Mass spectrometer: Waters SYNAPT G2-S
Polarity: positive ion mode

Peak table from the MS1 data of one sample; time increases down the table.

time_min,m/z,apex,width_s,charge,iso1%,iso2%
1.56,285.874,9.3e1,19,-,-,-
1.56,238.884,9.1e1,10,-,-,-
1.58,159.116,3.4e2,47,-,-,-
1.58,157.974,1.3e2,28,-,-,-
1.58,218.937,1.2e2,10,-,-,-
1.58,276.912,1.1e2,6,-,-,-
1.60,224.926,1.5e2,22,-,-,-
1.60,158.971,1.3e2,17,-,-,-
1.60,186.924,1.2e2,40,-,-,-
1.60,129.980,9.3e1,7,-,-,-
1.60,174.932,9.3e1,5,-,-,-
1.60,136.036,9.2e1,15,-,-,-
1.61,223.906,2.5e2,8,-,-,-
1.61,299.294,1.8e2,56,-,-,-
1.61,161.133,1.6e2,171,-,-,-
1.61,234.932,1.5e2,26,-,-,-
1.61,172.976,1.3e2,20,-,-,-
1.61,300.897,1.3e2,7,-,-,-
1.61,279.864,1.1e2,20,-,-,-
1.61,203.105,1.0e2,10,-,-,-
1.61,208.958,1.0e2,36,-,-,-
1.61,243.879,1.0e2,7,-,-,-
1.63,212.963,1.4e2,50,-,-,-
1.63,196.002,1.3e2,51,-,-,-
1.63,125.986,1.0e2,57,-,-,-
1.63,270.885,9.9e1,9,-,-,-
1.66,142.964,2.0e2,69,-,-,-
1.66,270.915,1.5e2,15,-,-,-
1.66,145.990,1.2e2,27,-,-,-
1.66,195.958,9.7e1,17,-,-,-
1.68,220.935,1.4e2,45,-,-,-
1.68,225.915,1.4e2,7,-,-,-
1.69,219.058,2.6e2,9,-,-,-
1.69,209.929,1.7e2,34,-,-,-
1.69,160.917,1.4e2,39,-,-,-
1.69,234.935,1.3e2,20,-,-,-
1.69,254.869,9.7e1,13,-,-,-
1.71,140.963,2.7e2,23,-,-,-
1.71,162.938,1.7e2,9,-,-,-
1.71,165.985,1.5e2,10,-,-,-
1.71,186.936,1.4e2,37,-,-,-
1.71,157.961,1.2e2,21,-,-,-
1.71,194.908,1.0e2,12,-,-,-
1.71,266.882,9.4e1,14,-,-,-
1.73,217.957,1.6e2,16,-,-,-
1.73,165.982,1.5e2,12,-,-,-
1.73,318.052,1.1e2,17,-,-,-
1.73,111.011,1.1e2,7,-,-,-
1.73,168.013,1.0e2,11,-,-,-
1.76,234.951,2.5e2,93,-,-,-
1.76,159.118,2.1e2,11,-,-,-
1.76,276.896,1.4e2,9,-,-,-
1.76,295.840,1.2e2,5,-,-,-
1.76,189.962,1.1e2,19,-,-,-
1.76,228.894,1.0e2,19,-,-,-
1.76,203.054,9.2e1,6,-,-,-
1.78,222.111,2.6e2,7,-,-,-
1.78,189.001,1.9e2,69,-,-,-
1.78,158.971,1.8e2,67,-,-,-
1.78,318.870,1.1e2,11,-,-,-
1.81,228.233,2.7e2,27,-,-,-
1.81,139.964,2.6e2,13,-,-,-
1.81,140.966,2.2e2,6,-,-,-
1.81,114.959,1.4e2,16,-,-,-
1.81,134.039,1.1e2,34,-,-,-
1.81,250.954,1.1e2,27,-,-,-
1.81,271.904,1.1e2,10,-,-,-
1.81,365.105,1.0e2,13,-,-,-
1.82,152.980,2.4e2,7,-,-,-
1.82,297.876,1.5e2,30,-,-,-
1.82,286.918,1.4e2,15,-,-,-
1.82,227.940,1.0e2,12,-,-,-
1.82,316.868,9.9e1,15,-,-,-
1.82,236.847,9.5e1,16,-,-,-
1.82,256.903,9.4e1,8,-,-,-
1.84,186.966,1.6e2,34,-,-,-
1.84,313.905,1.4e2,19,-,-,-
1.84,172.975,9.7e1,12,-,-,-
1.86,259.963,2.5e2,47,-,-,-
1.86,195.959,1.7e2,6,-,-,-
1.86,191.919,1.4e2,10,-,-,-
1.86,172.987,1.2e2,30,-,-,-
1.86,176.982,1.1e2,7,-,-,-
1.86,197.988,9.4e1,7,-,-,-
1.87,293.109,1.6e2,15,-,-,-
1.87,262.864,1.3e2,10,-,-,-
1.87,171.978,1.1e2,22,-,-,-
1.87,247.895,1.1e2,10,-,-,-
1.87,198.958,9.7e1,19,-,-,-
1.87,195.937,9.3e1,9,-,-,-
1.89,170.964,1.9e2,25,-,-,-
1.89,216.938,1.3e2,5,-,-,-
1.89,232.929,1.3e2,20,-,-,-
1.89,158.975,1.2e2,15,-,-,-
1.89,153.959,9.6e1,31,-,-,-
1.89,240.882,9.6e1,9,-,-,-
1.91,218.867,2.6e2,71,-,-,-
1.91,160.973,1.5e2,25,-,-,-
1.91,235.872,1.3e2,9,-,-,-
1.91,102.948,1.2e2,5,-,-,-
1.91,239.236,1.1e2,24,-,-,-
1.91,295.896,1.1e2,11,-,-,-
1.91,172.941,1.0e2,43,-,-,-
1.91,199.942,9.7e1,18,-,-,-
1.92,154.942,3.4e2,28,-,-,-
1.92,202.895,2.7e2,25,-,-,-
1.92,222.112,2.6e2,55,-,-,-
1.92,234.953,2.2e2,14,-,-,-
1.92,287.889,1.5e2,49,-,-,-
1.92,131.084,1.4e2,69,-,-,-
1.92,232.909,1.3e2,28,-,-,-
1.92,176.969,1.2e2,19,-,-,-
1.92,230.866,1.2e2,22,-,-,-
1.92,218.938,1.2e2,17,-,-,-
1.92,132.974,1.0e2,9,-,-,-
1.95,156.962,6.6e2,171,-,-,-
1.95,175.131,1.4e2,37,-,-,-
1.95,184.993,1.3e2,13,-,-,-
1.95,125.964,1.0e2,30,-,-,-
1.95,193.909,1.0e2,19,-,-,-
1.97,217.860,1.2e2,28,-,-,-
1.97,138.972,1.2e2,19,-,-,-
1.97,218.931,1.1e2,9,-,-,-
1.97,267.901,1.1e2,20,-,-,-
1.99,196.920,1.4e2,10,-,-,-
1.99,284.893,1.4e2,17,-,-,-
1.99,157.974,1.3e2,24,-,-,-
1.99,220.875,1.3e2,13,-,-,-
1.99,174.934,1.3e2,35,-,-,-
1.99,214.894,1.1e2,9,-,-,-
1.99,194.909,1.1e2,19,-,-,-
1.99,141.071,1.0e2,43,-,-,-
2.00,227.175,3.1e2,17,-,-,-
2.00,217.941,1.6e2,7,-,-,-
2.00,380.225,1.1e2,8,-,-,-
2.00,258.151,1.1e2,33,-,-,-
2.00,170.914,9.8e1,35,-,-,-
2.02,181.933,1.8e2,17,-,-,-
2.02,232.927,1.6e2,33,-,-,-
2.02,279.864,1.2e2,10,-,-,-
2.02,309.203,1.1e2,21,-,-,-
2.02,226.875,1.1e2,22,-,-,-
2.04,155.154,2.3e2,6,-,-,-
2.04,201.888,1.4e2,45,-,-,-
2.04,228.894,1.3e2,54,-,-,-
2.04,262.860,1.3e2,43,-,-,-
2.04,311.166,1.2e2,31,-,-,-
2.04,232.950,1.2e2,10,-,-,-
2.04,264.872,1.1e2,10,-,-,-
2.04,195.932,1.0e2,11,-,-,-
2.04,336.867,9.5e1,21,-,-,-
2.05,154.982,1.6e2,25,-,-,-
2.05,227.939,1.5e2,11,-,-,-
2.05,160.965,1.4e2,37,-,-,-
2.05,288.922,1.4e2,28,-,-,-
2.05,124.956,1.2e2,13,-,-,-
2.05,193.906,1.1e2,8,-,-,-
2.05,244.094,9.8e1,7,-,-,-
2.05,318.868,9.4e1,14,-,-,-
2.07,296.904,1.4e2,21,-,-,-
2.07,281.051,1.2e2,19,-,-,-
2.07,158.154,1.1e2,8,-,-,-
2.07,106.992,1.1e2,12,-,-,-
2.07,301.142,9.8e1,6,-,-,-
2.10,270.886,1.3e2,23,-,-,-
2.10,121.065,1.0e2,9,-,-,-
2.10,143.959,9.2e1,17,-,-,-
2.12,220.935,2.0e2,16,-,-,-
2.12,297.872,1.1e2,14,-,-,-
2.12,393.222,1.1e2,42,-,-,-
2.12,167.019,9.7e1,9,-,-,-
2.13,229.234,1.1e2,7,-,-,-
2.13,242.922,1.0e2,27,-,-,-
2.13,117.959,9.1e1,9,-,-,-
2.15,189.945,1.4e2,37,-,-,-
2.15,230.930,1.3e2,30,-,-,-
2.15,184.925,1.2e2,10,-,-,-
2.15,154.994,9.7e1,15,-,-,-
2.17,265.132,1.7e2,31,-,-,-
2.17,245.078,1.3e2,14,-,-,-
2.17,291.866,1.2e2,14,-,-,-
2.18,191.918,1.5e2,26,-,-,-
2.18,232.909,1.2e2,10,-,-,-
2.18,143.040,1.2e2,57,-,-,-
2.18,430.242,1.2e2,81,-,-,-
2.18,220.059,1.2e2,7,-,-,-
2.18,180.991,1.1e2,21,-,-,-
2.18,190.995,1.1e2,10,-,-,-
2.20,210.951,1.8e2,19,-,-,-
2.20,230.956,1.4e2,7,-,-,-
2.20,158.978,1.4e2,6,-,-,-
2.20,256.898,1.2e2,23,-,-,-
2.20,282.221,1.1e2,16,-,-,-
2.20,224.913,9.7e1,17,-,-,-
2.22,258.887,3.5e2,18,-,-,-
2.22,208.912,1.6e2,17,-,-,-
2.22,197.989,1.2e2,16,-,-,-
2.22,308.873,9.0e1,13,-,-,-
2.25,264.873,1.4e2,12,-,-,-
2.25,275.887,1.3e2,54,-,-,-
2.25,218.939,1.2e2,8,-,-,-
2.25,270.889,1.2e2,14,-,-,-
2.25,156.890,1.1e2,15,-,-,-
2.25,230.959,1.1e2,26,-,-,-
2.26,182.985,1.8e2,16,-,-,-
2.26,297.876,1.6e2,8,-,-,-
2.26,309.207,1.3e2,11,-,-,-
2.26,247.893,1.2e2,18,-,-,-
2.26,194.936,9.8e1,11,-,-,-
2.28,158.962,2.1e2,19,-,-,-
2.28,244.933,1.2e2,7,-,-,-
2.28,129.979,9.4e1,14,-,-,-
2.30,174.972,5.4e2,333,-,-,-
2.30,216.940,2.1e2,13,-,-,-
2.30,234.933,2.0e2,32,-,-,-
2.30,172.978,1.2e2,12,-,-,-
2.30,272.876,1.1e2,10,-,-,-
2.30,224.957,9.2e1,10,-,-,-
2.31,300.877,1.6e2,9,-,-,-
2.31,114.091,1.4e2,30,-,-,-
2.31,175.132,1.0e2,11,-,-,-
2.31,302.820,1.0e2,6,-,-,-
2.31,318.870,1.0e2,11,-,-,-
2.31,250.955,9.6e1,14,-,-,-
2.31,160.971,9.2e1,13,-,-,-
2.31,173.931,9.2e1,22,-,-,-
2.33,226.925,1.3e2,49,-,-,-
2.33,208.957,1.1e2,21,-,-,-
2.33,137.987,9.4e1,8,-,-,-
2.35,162.099,2.6e2,12,-,-,-
2.35,296.844,1.7e2,25,-,-,-
2.35,257.247,1.7e2,42,-,-,-
2.35,107.950,1.5e2,10,-,-,-
2.35,111.010,1.1e2,18,-,-,-
2.35,240.890,1.1e2,8,-,-,-
2.35,184.957,1.1e2,20,-,-,-
2.35,276.893,1.0e2,26,-,-,-
2.36,270.916,1.7e2,17,-,-,-
2.36,203.143,1.0e2,14,-,-,-
2.36,290.924,9.9e1,8,-,-,-
2.36,212.963,9.5e1,17,-,-,-
2.36,217.940,9.3e1,14,-,-,-
2.36,192.139,9.1e1,14,-,-,-
2.39,170.978,5.8e2,152,-,-,-
2.39,152.952,3.6e2,68,-,-,-
2.39,223.906,1.4e2,21,-,-,-
2.39,140.953,1.4e2,27,-,-,-
2.39,242.886,1.4e2,12,-,-,-
2.39,155.155,1.2e2,26,-,-,-
2.41,140.963,2.9e2,20,-,-,-
2.41,220.936,1.8e2,64,-,-,-
2.41,284.895,1.7e2,41,-,-,-
2.41,160.916,1.2e2,16,-,-,-
2.41,160.971,9.2e1,13,-,-,-
2.43,154.994,1.3e2,11,-,-,-
2.43,112.052,1.3e2,76,-,-,-
2.43,246.112,1.1e2,11,-,-,-
2.43,186.922,1.1e2,19,-,-,-
2.43,279.866,1.1e2,23,-,-,-
2.44,157.045,3.0e2,5,-,-,-
2.44,190.945,2.0e2,95,-,-,-
2.44,244.936,1.9e2,35,-,-,-
2.44,240.886,1.1e2,16,-,-,-
2.44,185.005,9.4e1,11,-,-,-
2.46,224.128,7.1e2,141,-,-,-
2.46,175.921,1.3e2,23,-,-,-
2.46,194.939,1.1e2,53,-,-,-
2.46,258.151,9.8e1,13,-,-,-
2.48,293.110,1.3e2,13,-,-,-
2.48,189.945,1.3e2,6,-,-,-
2.48,254.865,9.3e1,10,-,-,-
2.48,319.862,9.2e1,26,-,-,-
2.49,108.959,9.0e1,9,-,-,-
2.51,176.980,1.7e2,9,-,-,-
2.51,298.880,1.6e2,64,-,-,-
2.51,318.052,1.5e2,39,-,-,-
2.51,195.959,1.4e2,11,-,-,-
2.51,232.908,1.4e2,17,-,-,-
2.51,365.105,1.1e2,59,-,-,-
2.51,276.898,1.1e2,13,-,-,-
2.51,217.956,9.7e1,8,-,-,-
2.51,212.016,9.4e1,13,-,-,-
2.54,153.958,1.6e2,28,-,-,-
2.54,218.106,1.4e2,14,-,-,-
2.54,201.887,1.4e2,6,-,-,-
2.54,274.879,1.3e2,58,-,-,-
2.54,183.932,1.2e2,29,-,-,-
2.54,240.890,1.2e2,6,-,-,-
2.54,158.976,1.1e2,10,-,-,-
2.54,106.993,1.1e2,12,-,-,-
2.54,172.975,9.5e1,7,-,-,-
2.56,139.982,3.0e2,11,-,-,-
2.56,171.978,1.5e2,70,-,-,-
2.56,264.872,1.3e2,19,-,-,-
2.56,218.940,1.1e2,29,-,-,-
2.56,214.896,9.8e1,8,-,-,-
2.57,280.872,2.3e2,55,-,-,-
2.57,296.905,1.3e2,49,-,-,-
2.57,184.994,9.5e1,22,-,-,-
2.59,297.875,1.4e2,12,-,-,-
2.59,309.203,1.2e2,37,-,-,-
2.59,290.869,1.1e2,6,-,-,-
2.59,208.912,9.5e1,22,-,-,-
2.61,210.950,1.6e2,21,-,-,-
2.61,231.897,1.5e2,46,-,-,-
2.61,256.902,1.4e2,14,-,-,-
2.61,224.928,9.8e1,8,-,-,-
2.62,160.966,1.6e2,19,-,-,-
2.62,187.925,1.2e2,12,-,-,-
2.62,290.076,9.0e1,9,-,-,-
2.64,236.939,2.9e2,56,-,-,-
2.64,186.965,1.4e2,20,-,-,-
2.64,160.916,1.3e2,21,-,-,-
2.64,272.880,1.2e2,20,-,-,-
2.64,168.013,1.2e2,7,-,-,-
2.64,287.886,1.2e2,9,-,-,-
2.66,302.856,1.1e2,9,-,-,-
2.66,205.932,1.0e2,8,-,-,-
2.69,154.967,1.6e2,12,-,-,-
2.69,145.990,1.6e2,31,-,-,-
2.69,167.019,1.5e2,32,-,-,-
2.69,230.956,1.3e2,22,-,-,-
2.69,155.154,1.2e2,19,-,-,-
2.69,218.929,1.0e2,7,-,-,-
2.69,156.889,9.8e1,14,-,-,-
2.70,188.988,4.4e2,158,-,-,-
2.70,277.872,1.2e2,19,-,-,-
2.70,184.957,9.9e1,22,-,-,-
2.70,175.131,9.2e1,7,-,-,-
2.72,188.999,1.6e2,19,-,-,-
2.72,300.871,1.4e2,11,-,-,-
2.72,235.170,1.2e2,10,-,-,-
2.72,150.027,1.0e2,12,-,-,-
2.74,172.943,1.5e2,9,-,-,-
2.74,318.866,1.3e2,30,-,-,-
2.74,136.035,1.2e2,29,-,-,-
2.74,291.867,1.1e2,5,-,-,-
2.74,217.958,1.1e2,6,-,-,-
2.74,190.995,1.0e2,19,-,-,-
2.75,154.932,2.3e2,13,-,-,-
2.75,106.992,1.2e2,32,-,-,-
2.75,220.180,9.8e1,9,-,-,-
2.77,286.920,1.4e2,40,-,-,-
2.77,260.886,1.1e2,16,-,-,-
2.77,256.892,1.1e2,10,-,-,-
2.77,173.931,9.1e1,23,-,-,-
2.79,216.941,1.8e2,39,-,-,-
2.79,259.893,1.4e2,50,-,-,-
2.79,143.958,1.2e2,14,-,-,-
2.79,221.160,1.0e2,12,-,-,-
2.79,302.821,9.6e1,15,-,-,-
2.79,220.863,9.2e1,16,-,-,-
2.80,172.977,1.4e2,12,-,-,-
2.80,304.898,9.9e1,24,-,-,-
2.80,231.900,9.5e1,18,-,-,-
2.83,142.965,2.0e2,6,-,-,-
2.83,197.989,1.5e2,47,-,-,-
2.83,141.935,1.4e2,104,-,-,-
2.83,183.963,1.3e2,25,-,-,-
2.83,262.866,1.3e2,15,-,-,-
2.83,296.848,1.2e2,8,-,-,-
2.83,224.928,9.9e1,11,-,-,-
2.83,158.154,9.0e1,8,-,-,-
2.85,276.907,2.0e2,51,-,-,-
2.85,318.052,1.6e2,39,-,-,-
2.85,313.904,1.1e2,11,-,-,-
2.87,168.925,2.7e2,30,-,-,-
2.87,159.946,1.4e2,8,-,-,-
2.87,193.907,1.3e2,60,-,-,-
2.87,234.932,1.2e2,22,-,-,-
2.87,281.051,1.2e2,44,-,-,-
2.87,172.993,1.2e2,9,-,-,-
2.87,334.872,9.9e1,13,-,-,-
2.88,269.917,1.6e2,76,-,-,-
2.88,172.154,1.6e2,16,-,-,-
2.88,240.889,1.0e2,19,-,-,-
2.90,264.872,1.2e2,24,-,-,-
2.90,114.957,9.1e1,16,-,-,-
2.92,182.985,1.5e2,42,-,-,-
2.92,198.958,1.2e2,19,-,-,-
2.93,140.962,2.3e2,49,-,-,-
2.93,178.909,1.7e2,61,-,-,-
2.93,296.842,1.3e2,20,-,-,-
2.93,158.977,1.1e2,12,-,-,-
2.93,181.930,1.1e2,13,-,-,-
2.93,186.924,1.0e2,11,-,-,-
2.93,297.873,9.5e1,14,-,-,-
2.93,300.877,9.2e1,10,-,-,-
2.95,231.895,1.7e2,5,-,-,-
2.95,248.966,1.6e2,13,-,-,-
2.95,304.903,1.2e2,7,-,-,-
2.95,158.960,1.2e2,15,-,-,-
2.95,380.224,1.2e2,40,-,-,-
2.95,232.923,9.9e1,8,-,-,-
2.95,141.071,9.2e1,14,-,-,-
2.95,246.109,9.1e1,7,-,-,-
2.95,288.922,9.0e1,22,-,-,-
2.98,211.940,2.1e2,73,-,-,-
2.98,272.877,1.3e2,35,-,-,-
2.98,293.108,1.2e2,37,-,-,-
